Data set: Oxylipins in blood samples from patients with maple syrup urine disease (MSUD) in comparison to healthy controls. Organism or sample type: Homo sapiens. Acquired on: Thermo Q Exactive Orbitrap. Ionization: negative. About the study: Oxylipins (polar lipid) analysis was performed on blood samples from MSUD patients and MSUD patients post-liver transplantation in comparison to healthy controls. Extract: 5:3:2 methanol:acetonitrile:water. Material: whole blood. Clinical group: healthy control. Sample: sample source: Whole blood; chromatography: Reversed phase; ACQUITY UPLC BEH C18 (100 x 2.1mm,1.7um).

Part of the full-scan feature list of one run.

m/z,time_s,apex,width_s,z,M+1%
748.402,305,8.2e4,4,1,45
504.310,305,7.3e4,3,-,-
491.374,305,7.0e4,5,-,-
459.251,305,6.5e4,3,-,-
447.312,305,5.1e4,4,-,-
257.212,306,2.3e5,3,1,20
669.297,306,1.3e5,3,1,48
740.472,306,8.6e4,4,-,-
226.966,306,8.4e4,29,-,-
509.385,306,6.4e4,4,-,-
564.345,306,5.1e5,3,1,35
295.228,306,2.1e5,3,1,18
648.388,306,1.1e5,4,1,29
646.335,306,8.0e4,4,-,-
514.307,306,5.3e4,2,-,-
622.373,306,3.5e5,3,1,36
465.359,306,1.6e5,4,1,30
733.261,306,1.0e5,3,1,33
464.314,306,9.4e4,3,-,-
638.404,306,8.0e4,7,1,47
362.237,306,7.9e4,3,-,-
795.274,306,7.7e4,3,-,-
519.406,306,7.7e4,4,1,35
660.313,306,5.1e4,3,-,-
789.339,307,3.2e5,3,1,41
293.212,307,2.0e5,4,1,21
255.196,307,2.0e5,4,1,15
520.304,307,1.3e5,7,1,28
538.287,307,1.1e5,5,2,58
753.227,307,7.3e4,3,1,43
431.317,307,6.9e4,3,-,-
660.351,307,6.8e4,9,-,-
636.316,307,6.3e4,3,-,-
477.716,307,6.2e4,6,-,-
573.304,307,9.7e4,3,-,-
762.456,307,6.4e4,4,1,55
215.165,307,5.9e4,4,-,-
470.206,307,5.5e4,5,-,-
796.462,307,5.4e4,4,1,46
544.266,307,2.0e5,3,1,24
213.185,307,2.0e5,3,-,-
477.322,307,1.6e5,3,-,-
496.305,307,9.5e4,3,1,27
406.273,307,9.1e4,3,-,-
512.235,307,8.0e4,5,2,58
467.374,307,5.6e4,10,-,-
521.276,307,5.4e4,3,-,-
602.347,308,2.2e5,4,1,37
516.323,308,1.3e5,3,1,27
525.278,308,8.8e4,5,2,71
594.340,309,3.2e5,3,1,29
466.329,309,2.4e5,3,1,29
509.288,309,9.5e4,3,-,-
485.385,309,7.2e4,3,-,-
662.328,309,6.7e4,3,-,-
561.251,309,1.3e5,3,1,40
426.230,309,5.7e4,3,-,-
251.201,309,1.2e5,3,1,20
506.289,309,1.0e5,3,1,23
466.294,310,3.3e5,5,1,27
407.187,310,1.8e5,6,1,22
483.273,310,1.8e5,3,1,24
459.252,310,9.4e4,3,-,-
299.259,310,7.7e4,4,-,-
160.975,310,5.5e4,19,-,-
622.335,310,2.1e5,3,1,36
706.431,310,2.0e5,3,1,39
552.332,310,1.2e5,4,1,28
494.325,310,9.0e4,3,1,33
544.318,310,8.3e4,3,-,-
180.972,310,7.8e4,30,-,-
581.357,310,6.4e4,3,-,-
512.335,310,5.9e4,3,-,-
130.982,310,5.7e4,30,-,-
480.273,311,3.9e5,3,1,25
618.341,311,2.9e5,5,1,33
550.351,311,1.5e5,3,1,30
355.285,311,8.8e4,3,-,-
546.319,311,6.8e4,9,-,-
523.268,311,6.2e4,3,-,-
703.503,311,5.9e4,3,1,49
605.366,311,9.5e4,5,-,-
504.310,311,4.0e5,3,1,25
762.418,311,1.7e5,4,1,48
535.401,311,1.1e5,5,1,44
409.236,312,3.6e5,3,1,30
572.259,312,2.2e5,3,1,28
494.289,312,2.1e5,3,1,32
437.327,312,1.9e5,3,1,35
754.488,312,1.8e5,4,1,46
712.442,312,1.4e5,4,1,43
342.265,312,9.6e4,3,-,-
630.378,312,9.2e4,6,-,-
594.378,312,9.0e4,6,-,-
684.402,312,8.5e4,4,1,32
566.241,312,7.6e4,3,-,-
708.409,312,7.1e4,11,1,33
650.404,312,7.1e4,13,1,40
200.858,312,6.8e4,20,-,-
776.498,312,6.0e4,4,-,-
602.310,312,5.9e4,7,-,-
307.195,312,2.3e5,4,1,17
524.289,312,1.5e5,3,-,-
494.242,312,9.0e4,3,-,-
550.264,312,7.6e4,3,-,-
536.209,312,7.1e4,3,-,-
109.071,312,5.6e4,3,-,-
391.286,313,2.7e5,3,-,-
492.345,313,1.1e5,3,1,30
469.354,313,7.1e4,2,-,-
620.356,313,3.9e5,4,1,30
381.232,313,2.9e5,3,1,17
620.321,313,1.9e5,4,1,41
628.362,313,1.7e5,4,1,39
429.301,313,1.7e5,3,1,30
489.359,313,1.6e5,6,1,37
572.337,313,1.4e5,5,1,33
542.338,313,6.6e4,3,-,-
507.369,313,6.4e4,4,-,-
740.436,313,6.3e4,5,1,45
388.253,313,5.9e4,3,-,-
772.513,313,5.3e4,4,-,-
515.374,313,6.6e4,4,-,-
283.228,313,6.1e4,4,-,-
510.283,314,1.2e5,4,1,28
548.335,314,7.5e4,6,1,43
794.410,314,6.1e4,8,1,43
525.243,314,5.2e4,3,-,-
530.325,314,5.6e4,3,-,-
449.327,315,1.6e5,5,1,31
369.205,315,9.8e4,2,-,-
451.344,315,7.2e4,11,-,-
560.335,315,3.3e5,8,1,31
618.378,315,2.2e5,4,1,33
580.362,315,1.1e5,8,-,-
562.316,315,9.6e4,4,1,29
536.337,315,8.1e4,4,-,-
534.281,315,6.3e4,3,-,-
559.306,315,6.2e4,2,-,-
678.399,315,5.2e4,4,-,-
735.530,315,5.2e4,3,-,-
722.426,315,1.9e5,5,1,38
425.258,315,1.6e5,3,1,21
548.300,315,1.5e5,4,1,33
692.415,315,1.3e5,3,1,37
780.431,316,5.4e4,6,1,53
581.141,316,5.2e4,2,-,-
506.288,316,3.4e5,5,1,24
720.446,316,2.3e5,4,1,38
239.059,316,1.6e5,3,-,-
384.258,316,1.5e5,4,-,-
766.379,316,9.7e4,6,1,37
469.284,316,8.0e4,3,-,-
313.079,316,6.8e4,3,-,-
564.331,316,6.2e4,9,-,-
720.897,316,6.1e4,20,-,-
538.352,316,5.4e4,3,-,-
768.395,316,5.2e4,13,-,-
530.287,317,4.0e5,3,1,27
752.399,317,3.6e5,5,1,39
485.385,317,8.9e4,3,-,-
519.405,317,8.2e4,11,-,-
297.243,317,3.1e5,4,1,20
477.224,317,1.4e5,3,1,25
482.289,317,7.3e4,3,-,-
598.271,317,6.4e4,3,-,-
632.394,317,2.7e5,7,1,37
507.273,317,1.6e5,3,1,30
674.366,317,7.8e4,4,1,36
624.389,317,6.8e4,5,-,-
408.288,317,6.1e4,3,-,-
393.302,317,5.8e4,6,-,-
620.393,317,5.6e4,6,-,-
299.259,318,1.3e5,3,-,-
630.340,318,8.7e4,4,-,-
654.378,318,6.4e4,3,-,-
385.260,318,1.7e5,3,1,22
520.304,318,1.3e5,4,1,30
345.205,318,9.5e4,3,-,-
622.409,318,9.3e4,4,1,36
666.435,318,8.3e4,5,1,43
532.303,318,7.5e4,3,-,-
748.440,318,5.9e4,8,1,41
612.368,318,5.0e4,3,-,-
750.384,319,1.3e5,10,1,39
730.431,319,8.6e4,4,1,42
648.352,319,7.1e4,7,-,-
776.399,319,6.8e4,11,1,46
746.425,319,5.2e4,8,-,-
558.333,319,3.7e5,3,1,27
508.340,319,3.2e5,3,1,26
477.322,319,2.8e5,3,1,35
620.327,319,9.4e4,3,1,34
381.337,319,8.7e4,3,-,-
492.310,319,5.9e4,4,-,-
510.283,319,2.5e5,4,1,28
431.317,319,1.4e5,4,1,33
704.337,319,1.3e5,3,1,32
738.384,319,8.6e4,8,1,32
642.378,319,8.4e4,4,-,-
